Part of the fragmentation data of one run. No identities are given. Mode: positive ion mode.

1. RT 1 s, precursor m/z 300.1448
283.1708: 100%
282.0974: 32%
264.2896: 16%
169.0797: 14%
272.9657: 12%
223.1829: 11%
291.2427: 10%
111.1008: 8%
245.2758: 7%
199.2227: 7%
225.1163: 5%
145.1721: 4%
268.2190: 2%

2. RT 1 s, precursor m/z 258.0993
258.0967: 100%
125.0491: 1%
116.0331: 1%
105.8951: 1%
250.1919: 1%
234.7985: 1%

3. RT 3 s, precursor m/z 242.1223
225.2616: 100%
224.2291: 65%
157.0359: 32%
200.2027: 32%
81.0427: 21%
212.2644: 11%
226.0244: 10%
141.1237: 7%
182.0633: 4%
155.1430: 4%
196.1543: 3%

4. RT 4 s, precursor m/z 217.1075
199.1293: 100%
155.1240: 77%
173.0832: 58%
158.0438: 11%
175.8998: 8%
111.0702: 3%
81.0521: 2%

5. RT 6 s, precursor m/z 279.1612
229.9233: 100%
220.9701: 67%
149.0228: 58%
116.0898: 54%
227.9729: 51%
267.8287: 48%
207.2497: 39%
251.7335: 38%
119.1607: 37%
205.1499: 36%
114.8442: 34%

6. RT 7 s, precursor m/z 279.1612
149.1100: 100%
205.1560: 95%
221.1778: 66%
243.3087: 20%
197.0576: 16%
201.0064: 11%
123.0643: 10%
262.2745: 9%
135.0915: 7%
147.1904: 7%
109.0885: 6%
199.0808: 6%
225.2632: 5%
175.1326: 4%

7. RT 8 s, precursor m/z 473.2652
455.1722: 100%
390.9106: 96%
259.2453: 48%
271.1785: 47%
337.1127: 45%
413.3366: 44%
332.8534: 40%
404.8783: 40%
378.7659: 35%
456.4436: 35%
429.3073: 34%
401.0707: 27%
343.3795: 26%
430.2656: 23%
117.0875: 23%
395.0962: 23%
303.0563: 23%
287.1685: 22%
157.1846: 18%
232.9583: 15%
383.2314: 14%
312.2974: 14%
197.1704: 13%
427.3635: 13%
299.2156: 11%
374.8111: 10%
387.1804: 7%
372.3513: 6%

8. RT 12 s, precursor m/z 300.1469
283.2589: 100%
282.2755: 66%
156.0408: 21%
255.2164: 13%
241.9203: 12%
226.1887: 12%
264.0970: 11%
106.0007: 11%
268.2833: 10%
259.1937: 10%
129.9019: 9%
213.1907: 8%
246.1837: 7%
196.8907: 4%
108.0409: 4%
211.0670: 4%
214.9149: 3%
96.9735: 3%
201.1950: 3%
199.1873: 3%
82.0964: 2%

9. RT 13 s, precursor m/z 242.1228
224.3859: 100%
225.3545: 51%
214.2709: 24%
168.3466: 22%
189.3547: 20%
100.2786: 14%
161.0800: 6%
142.3297: 4%
184.3814: 3%
96.2780: 3%
206.5818: 3%

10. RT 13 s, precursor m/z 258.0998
258.0966: 100%
103.0526: 1%
202.9908: 1%

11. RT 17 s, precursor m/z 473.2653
455.3413: 100%
399.2435: 77%
387.9713: 69%
429.2546: 42%
454.6977: 33%
379.4032: 31%
210.2635: 27%
442.1887: 25%
341.3202: 25%
440.3799: 22%
295.1801: 21%
444.9926: 18%
416.1860: 18%
311.1718: 15%
349.0184: 14%
357.7171: 12%
303.0974: 9%
207.1858: 5%

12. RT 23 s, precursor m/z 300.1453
283.2549: 100%
268.2296: 28%
199.0344: 17%
257.2610: 15%
269.3221: 12%
238.2928: 12%
212.2068: 11%
144.1682: 9%
265.2989: 9%
241.8428: 7%
106.0468: 7%
137.0749: 6%
214.9953: 5%
72.0568: 4%
103.0739: 4%
241.1476: 3%
173.8491: 3%
223.2050: 2%

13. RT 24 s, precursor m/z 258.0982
258.0966: 100%
186.0585: 1%
206.0201: 1%
132.8659: 1%
217.8152: 1%
235.9469: 1%
102.9410: 1%
137.1270: 1%
189.2099: 1%
99.8763: 1%

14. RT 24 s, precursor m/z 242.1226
224.1959: 100%
156.9723: 41%
182.1843: 34%
205.2064: 28%
113.1463: 23%
223.1835: 17%
142.0953: 8%
101.0084: 4%

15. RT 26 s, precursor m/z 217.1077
199.0619: 100%
155.1034: 88%
173.1014: 49%
111.0722: 18%
129.0124: 9%
176.0783: 4%
95.0909: 3%
119.1067: 2%

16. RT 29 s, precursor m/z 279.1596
205.1294: 100%
149.0459: 26%
261.2648: 19%
153.1601: 13%
219.0161: 11%
223.1278: 8%
183.2356: 8%
157.1312: 5%
187.2414: 4%
105.0975: 3%
225.2479: 2%

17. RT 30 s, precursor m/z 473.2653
456.4468: 100%
413.2298: 81%
231.2821: 59%
341.2878: 47%
267.2623: 45%
455.4108: 44%
357.2776: 35%
372.9558: 32%
428.9149: 27%
439.3743: 27%
406.0149: 26%
309.2433: 25%
405.0620: 25%
285.0618: 23%
415.2841: 21%
443.3634: 21%
402.0872: 21%
377.2903: 19%
385.1753: 19%
388.2016: 19%
165.1761: 16%
390.9943: 13%
289.7313: 13%
375.2198: 5%
343.4257: 5%
332.9665: 3%

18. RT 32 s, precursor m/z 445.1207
429.1339: 100%
341.2741: 15%
363.0946: 13%
428.2281: 9%
385.0136: 6%
197.2017: 6%
345.1181: 6%
387.0962: 4%
360.8815: 3%
436.8595: 3%
292.9028: 3%
273.7870: 3%
242.1957: 3%
382.7688: 3%
401.2260: 3%
426.3992: 2%
102.1129: 2%

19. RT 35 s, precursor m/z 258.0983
258.0966: 100%
142.8593: 1%
95.0771: 1%
151.0807: 1%
219.0520: 1%
100.0866: 1%

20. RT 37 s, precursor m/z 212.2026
86.1139: 100%
195.1633: 90%
126.8787: 59%
152.1463: 40%
180.1403: 33%
168.1927: 26%
148.0137: 25%
153.1851: 21%
166.0736: 13%
194.1722: 9%
113.8524: 9%
156.1641: 4%

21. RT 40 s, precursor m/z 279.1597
205.0538: 100%
261.2959: 85%
148.9934: 65%
81.1133: 20%
243.2472: 17%
234.9966: 15%
252.1669: 14%
95.0629: 12%
139.1760: 11%
260.0904: 11%
187.1395: 9%
221.2093: 9%
109.0908: 7%
151.1469: 5%
157.0900: 5%
219.2767: 5%
264.1142: 5%
121.0723: 5%
161.2115: 5%
165.2020: 3%
201.1656: 3%
236.2539: 2%

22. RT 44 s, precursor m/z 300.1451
283.2305: 100%
282.2973: 75%
266.7402: 21%
215.1354: 12%
164.8498: 11%
135.0238: 11%
239.1944: 8%
169.9327: 6%
256.1448: 6%
123.1310: 5%
264.0508: 4%
139.0211: 3%
241.1550: 3%
259.0405: 3%

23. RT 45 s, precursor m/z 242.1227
224.2671: 100%
225.2201: 88%
182.1713: 30%
206.2091: 24%
207.1853: 20%
166.1403: 11%
201.1803: 7%
142.0964: 4%
170.1151: 4%
80.8740: 4%
156.9881: 3%
169.1555: 3%

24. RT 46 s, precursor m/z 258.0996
258.0968: 100%
240.0868: 2%
119.8391: 1%
139.8523: 1%
188.0908: 1%
210.1953: 1%

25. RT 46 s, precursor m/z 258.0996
241.2205: 100%
156.8195: 34%
176.1699: 30%
186.2191: 28%
184.1996: 24%
215.1145: 21%
197.9684: 20%
216.8905: 15%
142.1793: 10%
106.0982: 8%
230.1799: 5%

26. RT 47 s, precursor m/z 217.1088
155.1150: 100%
199.2450: 99%
173.1523: 58%
158.1547: 15%
111.0438: 8%
176.2016: 5%
200.1482: 5%
159.1591: 3%
89.0960: 2%

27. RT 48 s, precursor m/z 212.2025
194.2398: 100%
86.0644: 66%
152.1778: 27%
153.1330: 14%
166.1904: 13%
169.2162: 12%
176.0949: 10%
137.1628: 8%
122.1088: 8%
150.1686: 6%
142.1580: 4%
168.0799: 4%
148.1907: 2%

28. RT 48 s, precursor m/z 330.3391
330.3368: 100%
186.0590: 2%
104.9923: 1%
202.9602: 1%
159.9966: 1%
292.3089: 1%
258.9978: 1%
324.6840: 1%
137.9174: 1%

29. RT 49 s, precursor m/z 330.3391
270.1608: 100%
313.2777: 73%
295.0396: 62%
253.0157: 54%
256.1885: 49%
252.0605: 47%
289.1407: 43%
263.9920: 31%
76.9894: 29%
254.9395: 21%
248.9550: 20%
253.9651: 20%
245.0882: 18%
250.9821: 17%
288.2132: 13%
119.1548: 11%
284.9316: 10%
137.1670: 9%
177.1822: 8%
269.1324: 4%

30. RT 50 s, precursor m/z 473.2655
456.2805: 100%
357.2291: 81%
425.8667: 76%
455.2487: 69%
385.3150: 48%
329.3177: 45%
404.9949: 34%
269.2197: 32%
389.1124: 31%
413.9026: 31%
401.0051: 31%
460.7752: 28%
327.2799: 24%
354.9299: 22%
325.0564: 19%
289.0808: 16%
264.9214: 16%
431.0970: 15%
386.0725: 12%
417.3255: 11%
414.8475: 9%
383.0137: 8%
428.9309: 6%
333.0392: 5%
358.2813: 5%
330.3869: 4%
209.1860: 4%
326.0417: 4%

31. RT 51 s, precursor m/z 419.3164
275.0664: 100%
149.0837: 98%
401.2826: 72%
127.1178: 68%
85.0718: 55%
293.0993: 38%
303.1443: 32%
357.1761: 27%
257.2087: 25%
262.8813: 25%
265.2325: 24%
359.0567: 20%
360.0171: 17%
158.8336: 14%
341.2375: 13%
385.2076: 12%
361.0900: 11%
253.2345: 10%
95.0758: 9%
336.9987: 9%
345.2494: 9%
358.1848: 9%
354.8689: 8%
389.1107: 8%
383.4572: 8%
151.1607: 8%
234.1347: 7%
180.9560: 6%

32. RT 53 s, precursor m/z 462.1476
445.1972: 100%
443.5412: 15%
171.1149: 7%
429.1057: 6%
255.9529: 5%
402.0063: 4%
374.9531: 4%
417.5070: 4%
339.3755: 3%
382.3208: 3%
338.3964: 3%
356.0304: 3%
348.3107: 3%

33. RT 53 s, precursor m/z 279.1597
229.9249: 100%
149.0241: 79%
220.9715: 67%
279.1599: 64%
96.1094: 44%
216.0113: 43%
201.1927: 42%
223.0777: 40%
107.9250: 37%

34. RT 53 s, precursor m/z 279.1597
205.2165: 100%
261.2189: 26%
149.1052: 22%
251.3017: 14%
221.1813: 11%
233.2619: 10%
167.1963: 8%
237.2220: 6%
191.0867: 6%
123.1463: 5%
229.2522: 4%
117.1092: 4%
94.9025: 3%
175.0971: 2%
193.1610: 2%
105.0668: 2%

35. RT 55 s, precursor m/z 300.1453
283.3252: 100%
240.0331: 31%
199.1136: 25%
213.1922: 17%
240.9751: 16%
245.3088: 14%
99.0944: 13%
257.2187: 9%
260.1800: 8%
267.2825: 7%
141.1093: 7%
123.1278: 7%
127.9968: 6%
200.2324: 6%
262.9195: 5%
204.1341: 5%
268.2473: 4%

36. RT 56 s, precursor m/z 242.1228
225.2372: 100%
224.2083: 72%
207.1911: 59%
135.0497: 19%
182.1735: 13%
172.2197: 12%
178.1858: 11%
163.1238: 8%
81.0552: 5%

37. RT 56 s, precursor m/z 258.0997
258.0969: 100%
186.0585: 1%
202.2557: 1%
164.8903: 1%
149.8851: 1%
247.8102: 1%
189.1325: 1%

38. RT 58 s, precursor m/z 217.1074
199.1967: 100%
155.1864: 79%
173.1485: 77%
144.9456: 9%
89.0990: 8%
104.1430: 4%
147.1682: 3%
176.0547: 3%
161.1224: 2%
129.0445: 2%

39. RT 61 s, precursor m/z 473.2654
414.9825: 100%
456.3017: 72%
357.4288: 68%
388.0370: 58%
428.9868: 54%
328.2798: 37%
455.2650: 32%
120.9454: 31%
396.8923: 26%
311.1427: 24%
439.4796: 21%
355.0688: 21%
358.0989: 21%
338.9364: 18%
385.2614: 17%
391.0378: 14%
413.2170: 13%
330.9398: 12%
103.0833: 11%
325.0854: 10%
250.1570: 9%
321.0184: 9%
359.0131: 8%
315.3765: 7%
330.1383: 4%
159.0961: 4%
281.2201: 2%

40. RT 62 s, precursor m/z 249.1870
161.0963: 100%
118.0779: 36%
176.1206: 19%
160.1247: 10%
133.1011: 7%
104.9919: 7%
205.2633: 4%
215.0319: 4%
154.9912: 4%

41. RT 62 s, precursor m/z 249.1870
176.1038: 100%
161.1467: 62%
160.1962: 26%
231.1676: 12%
193.1929: 11%
118.0981: 8%
135.0741: 5%
203.1890: 5%
123.0645: 4%
175.1365: 4%
166.1515: 4%
221.1701: 3%
181.0403: 3%
178.0675: 2%
147.0110: 2%
153.1184: 2%

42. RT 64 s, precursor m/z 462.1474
445.1443: 100%
444.2643: 12%
443.3518: 11%
341.2715: 5%
426.1039: 5%
150.1937: 5%
404.1091: 4%
344.2948: 3%
381.0023: 3%
351.2642: 2%
335.2247: 2%

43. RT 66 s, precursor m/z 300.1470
283.2369: 100%
255.2452: 33%
151.1017: 29%
232.2538: 25%
281.2125: 24%
99.1194: 24%
225.8861: 17%
238.1745: 16%
273.3315: 14%
215.0312: 7%
256.2350: 4%
123.0543: 3%
247.0836: 3%

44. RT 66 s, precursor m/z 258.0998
258.0969: 100%
130.9224: 1%
143.1751: 1%
182.8268: 1%

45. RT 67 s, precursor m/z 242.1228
225.2518: 100%
183.0282: 93%
199.7878: 62%
141.1813: 53%
160.1406: 51%
207.2555: 26%
181.1869: 9%

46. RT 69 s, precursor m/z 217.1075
199.1303: 100%
173.0489: 75%
155.0271: 43%
159.0319: 11%
135.1738: 7%
175.0765: 5%
161.0994: 4%
158.1396: 3%

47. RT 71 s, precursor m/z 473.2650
455.2042: 100%
412.9191: 49%
267.0991: 43%
341.0305: 37%
414.0923: 36%
388.0668: 32%
435.1240: 30%
320.9363: 23%
349.0037: 22%
156.9646: 22%
450.3028: 22%
409.3877: 21%
206.0056: 21%
437.3446: 20%
401.2838: 19%
390.9649: 17%
335.0060: 15%
332.9549: 13%
251.2947: 13%
205.1243: 13%
253.1350: 13%
367.1805: 12%
434.0223: 12%
315.2917: 10%
431.3947: 10%
171.2079: 10%
456.4257: 9%
428.7345: 8%

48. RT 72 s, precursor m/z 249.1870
161.0965: 100%
249.1835: 39%
118.0779: 36%
176.1199: 15%
160.1251: 13%
90.9769: 5%

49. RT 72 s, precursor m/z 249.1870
176.2156: 100%
161.0748: 80%
133.1152: 14%
175.1412: 10%
178.2114: 8%
118.0218: 6%
93.0161: 3%
119.0332: 2%

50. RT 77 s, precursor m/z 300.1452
283.2054: 100%
95.1203: 29%
190.1833: 20%
199.1919: 18%
254.1737: 15%
89.0237: 13%
169.1351: 11%
241.0153: 7%
242.0283: 6%
232.2460: 6%
255.2836: 5%
225.2408: 5%
156.9859: 5%
284.0857: 5%
164.1805: 5%
229.1779: 3%
213.0786: 3%
239.1834: 3%
217.8649: 3%
80.0474: 2%
80.9242: 2%

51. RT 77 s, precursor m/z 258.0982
258.0966: 100%
209.7924: 1%
183.0411: 1%
94.8612: 1%
100.0193: 1%
104.9826: 1%
90.1138: 1%
178.9050: 1%
93.0359: 1%
116.8830: 1%
152.0305: 1%
240.1864: 1%
249.2479: 1%
166.0320: 1%

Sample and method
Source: Homo sapiens
Acquired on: LTQ Orbitrap Velos
Strain: HEK293T
Material: cells
Time: 48 h
Title: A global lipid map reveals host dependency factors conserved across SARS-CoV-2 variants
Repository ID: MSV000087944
